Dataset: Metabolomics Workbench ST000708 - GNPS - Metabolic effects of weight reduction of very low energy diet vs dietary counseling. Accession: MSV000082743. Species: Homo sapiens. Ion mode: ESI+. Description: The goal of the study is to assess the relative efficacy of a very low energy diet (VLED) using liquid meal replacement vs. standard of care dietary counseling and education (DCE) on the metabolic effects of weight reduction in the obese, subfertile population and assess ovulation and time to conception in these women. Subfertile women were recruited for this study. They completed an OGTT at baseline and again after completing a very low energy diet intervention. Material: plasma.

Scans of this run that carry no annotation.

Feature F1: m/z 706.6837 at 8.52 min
184.0720:54 407.3220:34 409.3362:100 435.3628:30 489.3857:29 517.4319:38 545.4415:25 573.4889:55 629.5308:31 647.5330:27

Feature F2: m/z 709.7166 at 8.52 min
88.1133:20 236.2390:2 604.6014:7 604.6130:14 622.5822:10 709.7189:100

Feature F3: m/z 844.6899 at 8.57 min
184.0735:12 243.0812:2 351.1417:2 407.1995:3 589.4034:2 784.5748:1 827.6700:11 837.6810:5 838.7119:1 844.6782:100

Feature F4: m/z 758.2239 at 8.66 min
184.0712:100 221.0858:3 281.0522:12 341.0188:6 355.0681:3 429.0879:7 503.1077:8 756.1611:2 758.2221:76

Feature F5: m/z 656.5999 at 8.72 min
239.2386:4 355.2884:3 383.3152:100 411.3427:75 439.3766:84 467.4086:59 495.4392:49 523.4700:21 551.5025:16 591.3771:3

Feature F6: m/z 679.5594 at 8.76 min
203.1774:5 287.2747:7 293.2128:23 293.2276:6 311.2232:14 369.3503:100 644.5457:8 661.5830:7 661.6702:4 679.5579:19

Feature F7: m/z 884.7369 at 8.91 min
521.4504:11 523.4738:43 547.4605:17 549.4847:13 573.4857:33 587.4688:36 601.5068:19 613.4821:44 849.6945:100 867.7089:96

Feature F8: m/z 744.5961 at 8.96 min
184.0707:51 197.0787:14 369.3542:32 471.3390:23 473.3584:23 521.4550:100 603.5202:73 603.5441:60 691.5141:26 709.5631:13

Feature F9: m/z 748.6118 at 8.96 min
184.0721:8 369.3487:8 432.3510:17 503.4043:3 523.4694:10 607.4952:3 629.5445:3 731.5334:4 731.5907:7 748.6069:100

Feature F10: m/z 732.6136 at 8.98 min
184.0724:29 369.3523:4 459.3472:13 461.3678:9 487.3687:2 493.4197:2 509.4588:2 549.4864:100 630.5268:2 715.5864:2

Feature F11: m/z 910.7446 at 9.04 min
309.2260:4 549.4915:27 599.5096:3 601.5227:4 611.4752:6 613.4849:5 621.4880:3 875.7123:28 893.7236:14 910.7369:100

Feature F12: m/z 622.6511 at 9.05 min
268.2984:10 282.3157:11 340.3504:2 354.3683:3 604.6255:13 604.6494:5 604.6716:2 605.6136:3 605.6468:2 622.6514:100

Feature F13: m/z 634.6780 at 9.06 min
265.2639:3 266.2826:65 284.2947:18 368.3781:4 368.3914:16 616.6357:100 617.6329:4

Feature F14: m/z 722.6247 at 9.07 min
423.3487:6 425.3642:17 437.3571:6 463.3812:11 477.3922:9 521.4496:6 561.4876:7 589.5029:6 607.5714:6 722.6298:100

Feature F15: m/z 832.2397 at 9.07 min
184.0742:5 221.0808:5 281.0527:6 341.0109:4 341.0294:4 355.0729:23 415.0299:5 503.1132:6 649.5104:5 832.2379:100

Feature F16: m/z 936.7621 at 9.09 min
309.2241:4 573.4933:4 575.5035:55 599.5073:3 621.4818:2 645.4846:5 647.5133:2 901.7260:52 919.7302:3 936.7566:100

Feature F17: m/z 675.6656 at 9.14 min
360.3520:19 640.6287:100 658.6408:3 675.6647:14

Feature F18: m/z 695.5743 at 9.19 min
135.1187:1 147.1179:2 175.1454:1 259.2428:1 327.2352:2 327.2580:2 369.3527:26 580.5364:30 680.6306:3 695.5793:100

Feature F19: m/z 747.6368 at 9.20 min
59.0619:2 473.3625:6 474.3666:9 501.3914:3 502.3971:9 523.4704:14 524.4760:28 703.6368:1 745.2661:1 747.6290:100

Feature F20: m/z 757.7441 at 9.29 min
100.1125:17 184.0708:8 185.0789:2 337.2422:23 338.2493:20 604.5447:2 688.5774:2 697.5912:46 755.1710:4 757.7431:100

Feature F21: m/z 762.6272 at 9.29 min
463.3780:30 465.3936:100 491.4105:92 519.4413:31 545.4578:26 547.4727:24 573.4877:79 575.5014:30 680.6201:33 745.6357:20

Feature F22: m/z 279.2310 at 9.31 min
67.0556:5 98.9763:83 149.0223:100 158.9970:26 159.0323:50 201.0461:42 205.0829:7 219.0559:13 219.0913:15 279.2317:23

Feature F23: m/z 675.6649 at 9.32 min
360.3523:15 640.6288:100 658.6426:2 675.6631:12

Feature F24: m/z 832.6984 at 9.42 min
521.4576:22 523.4727:41 549.4872:16 559.4337:3 573.4982:3 575.5056:5 577.5173:5 601.5164:4 815.6755:12 832.7025:100

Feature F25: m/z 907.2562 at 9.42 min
266.9966:3 281.0583:4 341.0173:2 355.0760:7 356.0710:4 429.0870:8 430.0924:8 577.5235:2 578.5114:3 907.2591:100

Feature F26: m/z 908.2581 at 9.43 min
341.0151:5 355.0711:4 429.0861:4 431.0766:3 431.0976:4 597.4874:5 597.5043:3 625.5234:4 649.5156:3 908.2601:100

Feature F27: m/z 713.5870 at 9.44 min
345.2390:5 439.3775:53 440.3815:89 467.4077:50 468.4127:100 495.4399:25 496.4429:58 523.4715:27 524.4752:81 552.5086:9

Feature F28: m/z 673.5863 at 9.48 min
147.1152:3 161.1349:14 201.1596:2 243.2077:4 259.2450:2 305.2438:5 305.2635:18 367.3372:17 369.3536:100

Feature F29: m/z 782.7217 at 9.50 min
88.1139:14 184.0714:33 495.4257:3 523.4697:11 523.4901:5 551.5048:100 579.5325:3 705.5287:3 723.4992:5 780.2080:2

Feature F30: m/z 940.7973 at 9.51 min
577.5244:33 579.5271:3 595.4669:5 603.5375:23 621.4814:4 623.5020:10 625.5088:3 905.7569:71 923.7692:6 940.7884:100
